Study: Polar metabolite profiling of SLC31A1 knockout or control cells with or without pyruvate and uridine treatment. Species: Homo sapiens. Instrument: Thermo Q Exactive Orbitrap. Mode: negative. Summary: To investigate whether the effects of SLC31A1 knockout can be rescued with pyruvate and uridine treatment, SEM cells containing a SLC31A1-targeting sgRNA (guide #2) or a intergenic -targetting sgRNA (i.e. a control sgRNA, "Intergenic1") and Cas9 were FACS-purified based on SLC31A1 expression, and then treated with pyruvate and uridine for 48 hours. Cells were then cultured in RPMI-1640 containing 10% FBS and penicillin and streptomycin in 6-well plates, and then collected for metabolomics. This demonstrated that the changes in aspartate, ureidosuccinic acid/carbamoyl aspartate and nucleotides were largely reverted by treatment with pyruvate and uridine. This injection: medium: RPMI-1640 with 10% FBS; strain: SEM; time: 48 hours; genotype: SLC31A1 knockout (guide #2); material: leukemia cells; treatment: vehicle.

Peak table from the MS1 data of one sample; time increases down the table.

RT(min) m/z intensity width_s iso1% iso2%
17.74 138.999 1.3e5 13 - -
17.74 412.886 1.2e5 6 - -
17.74 222.916 1.2e5 8 - -
17.74 601.806 1.2e5 7 - -
17.74 101.989 1.1e5 9 - -
17.74 254.929 8.3e4 10 - -
17.76 458.827 2.1e5 23 - -
17.76 256.927 7.8e5 27 - -
17.76 162.953 6.5e5 16 - -
17.76 180.926 6.2e5 21 - -
17.76 352.863 5.6e5 16 - -
17.76 246.898 5.1e5 21 - -
17.76 228.943 4.6e5 21 - -
17.76 163.015 2.4e5 12 - -
17.76 162.904 2.4e5 13 - -
17.76 248.895 2.1e5 12 - -
17.76 655.291 1.5e5 7 - -
17.76 76.200 1.2e5 7 - -
17.76 295.038 1.2e5 23 - -
17.76 84.991 9.6e4 6 - -
17.78 226.018 1.5e6 85 - -
17.78 368.885 9.0e5 22 - -
17.78 540.820 7.6e4 12 - -
17.78 272.922 1.0e6 29 - -
17.78 286.891 5.4e5 25 - -
17.78 548.828 2.9e5 25 - -
17.78 270.961 2.0e5 19 - -
17.78 182.989 1.7e5 15 - -
17.78 85.752 1.1e5 9 - -
17.78 498.819 1.1e5 22 - -
17.80 294.932 1.2e5 16 - -
17.80 387.879 1.1e5 10 - -
17.81 96.988 1.5e6 37 - -
17.81 758.759 1.4e6 23 - -
17.81 613.803 1.3e6 23 34 -
17.81 206.950 1.2e6 34 - -
17.81 82.975 1.1e6 32 - -
17.81 789.409 8.5e5 19 - -
17.81 754.088 7.7e5 22 - -
17.81 654.791 7.5e5 17 - -
17.81 732.095 7.5e5 12 - -
17.81 983.679 7.4e5 19 - -
17.81 171.961 7.3e5 31 - -
17.81 686.281 7.0e5 19 - -
17.81 683.444 6.9e5 20 - -
17.81 560.318 5.7e5 17 50 -
17.81 666.784 5.0e5 22 - -
17.81 789.743 4.6e5 10 - -
17.81 826.735 4.2e5 20 - -
17.81 706.784 4.0e5 13 - -
17.81 294.921 3.9e5 19 - -
17.81 147.963 3.8e5 25 - -
17.81 580.314 3.3e5 16 54 -
17.81 866.724 3.3e5 19 - -
17.81 726.780 3.2e5 12 - -
17.81 156.955 3.1e5 26 - -
17.81 760.759 3.0e5 9 - -
17.81 944.028 2.6e5 19 - -
17.81 454.352 2.6e5 11 - -
17.81 984.179 2.4e5 6 - -
17.81 838.398 2.4e5 10 - -
17.81 931.195 2.2e5 13 - -
17.81 103.413 2.0e5 6 - -
17.81 683.778 2.0e5 16 90 -
17.81 288.888 1.7e5 22 - -
17.81 76.200 1.7e5 4 - -
17.81 229.027 1.6e5 6 - -
17.81 400.656 1.5e5 22 - -
17.81 334.734 1.5e5 7 - -
17.81 81.991 1.5e5 7 - -
17.81 91.638 1.4e5 25 - -
17.81 697.109 1.4e5 6 - -
17.81 294.771 1.2e5 9 - -
17.81 564.792 1.2e5 6 - -
17.81 401.088 1.1e5 5 - -
17.83 408.884 4.6e5 13 - -
17.83 641.778 7.9e4 7 - -
17.83 140.978 1.4e6 35 - -
17.83 897.709 1.2e6 18 - -
17.83 336.901 1.2e6 26 - -
17.83 399.885 1.2e6 25 - -
17.83 802.742 1.0e6 20 - -
17.83 227.948 9.2e5 29 16 -
17.83 190.955 8.5e5 34 - -
17.83 522.863 7.3e5 22 - -
17.83 739.262 7.3e5 13 59 -
17.83 719.266 7.0e5 20 108 -
17.83 633.297 6.7e5 15 65 -
17.83 484.850 6.5e5 26 - -
17.83 838.063 6.3e5 19 - -
17.83 296.920 6.1e5 25 - -
17.83 970.689 5.8e5 22 - -
17.83 845.231 5.1e5 7 63 -
17.83 792.246 4.8e5 18 60 -
17.83 825.231 4.8e5 19 - -
17.83 696.775 4.4e5 13 - -
17.83 91.639 4.0e5 23 - -
17.83 243.979 3.6e5 24 - -
17.83 567.832 3.4e5 10 - -
17.83 468.855 3.3e5 23 - -
17.83 388.887 3.2e5 9 - -
17.83 779.764 2.9e5 13 - -
17.83 732.429 2.5e5 6 - -
17.83 211.953 2.5e5 26 - -
17.83 335.398 2.2e5 19 - -
17.83 82.973 2.2e5 28 - -
17.83 628.831 2.0e5 21 - -
17.83 70.313 1.6e5 12 - -
17.83 646.791 1.6e5 10 - -
17.83 420.864 1.5e5 15 - -
17.83 116.035 1.5e5 7 - -
17.83 306.922 1.4e5 37 - -
17.83 72.535 1.3e5 22 - -
17.83 83.726 1.1e5 9 - -
17.83 417.862 1.1e5 6 - -
17.83 200.998 1.1e5 6 - -
17.83 73.727 1.1e5 19 - -
17.83 93.861 9.6e4 9 - -
17.85 277.925 1.0e6 28 - -
17.85 666.282 7.3e5 20 16 -
17.85 613.301 6.9e5 22 - -
17.85 343.897 6.0e5 16 - -
17.85 653.798 5.8e5 17 - -
17.85 588.837 4.3e5 23 - -
17.85 392.855 3.0e5 22 - -
17.85 673.800 2.9e5 13 - -
17.85 449.861 2.1e5 18 - -
17.85 571.822 1.5e5 19 - -
17.85 266.929 1.4e5 43 - -
17.85 600.817 1.3e5 22 - -
17.85 402.373 9.7e4 20 - -
17.85 587.852 8.3e4 6 - -
17.85 305.920 7.5e4 4 - -
17.86 359.892 1.7e6 26 10 -
17.86 482.871 1.5e6 23 - -
17.86 312.915 1.4e6 25 - -
17.86 877.713 1.2e6 22 - -
17.86 402.872 1.2e6 26 - -
17.86 164.978 1.2e6 35 - -
17.86 825.733 9.6e5 23 - -
17.86 864.724 8.2e5 22 - -
17.86 465.856 6.2e5 25 - -
17.86 772.250 5.8e5 19 73 -
17.86 375.923 5.7e5 25 - -
17.86 163.994 5.2e5 35 - -
17.86 185.976 4.1e5 32 - -
17.86 244.963 3.9e5 30 - -
17.86 620.815 3.3e5 10 - -
17.86 99.006 3.3e5 31 - -
17.86 898.211 2.9e5 16 - -
17.86 813.739 2.7e5 10 - -
17.86 692.786 2.5e5 18 - -
17.86 225.969 2.2e5 17 - -
17.86 101.024 2.1e5 13 - -
17.86 838.732 1.9e5 12 - -
17.86 182.923 1.8e5 31 - -
17.86 73.978 1.8e5 6 - -
17.86 719.098 1.8e5 7 - -
17.86 645.293 1.7e5 9 - -
17.86 98.025 1.6e5 18 - -
17.86 82.087 1.6e5 7 - -
17.86 895.707 1.4e5 7 - -
17.86 661.451 1.4e5 7 - -
17.86 354.860 1.4e5 16 - -
17.86 394.852 1.4e5 16 - -
17.86 574.821 1.2e5 22 - -
17.86 555.825 1.2e5 12 - -
17.86 401.081 1.2e5 20 - -
17.86 648.121 8.9e4 13 - -
17.88 295.405 5.0e5 25 - -
17.88 441.895 9.4e4 7 - -
17.88 908.712 1.4e6 23 13 -
17.88 184.968 1.3e6 40 - -
17.88 124.002 6.0e5 40 - -
17.88 271.946 2.7e5 6 - -
17.88 122.963 2.6e5 22 - -
17.88 966.018 2.2e5 9 - -
17.88 138.999 1.8e5 23 - -
17.88 372.894 1.5e5 21 - -
17.90 527.331 1.3e5 18 - -
17.90 311.939 1.2e5 21 - -
17.91 480.853 9.9e5 25 - -
17.91 162.953 6.1e5 13 - -
17.91 767.419 5.7e5 19 - -
17.91 162.966 5.6e5 32 - -
17.91 873.383 4.8e5 13 - -
17.91 895.374 4.3e5 16 - -
17.91 123.971 4.1e5 37 - -
17.91 237.932 3.5e5 28 - -
17.91 878.215 3.4e5 20 - -
17.91 873.717 2.4e5 10 - -
17.91 825.063 2.3e5 6 - -
17.91 100.219 1.1e5 26 - -
17.93 253.927 1.4e6 28 - -
17.93 950.693 6.7e5 18 - -
17.93 270.929 4.1e5 25 - -
17.93 759.766 4.0e5 18 - -
17.93 402.884 3.5e5 28 - -
17.93 481.887 3.4e5 20 - -
17.93 898.711 2.7e5 18 - -
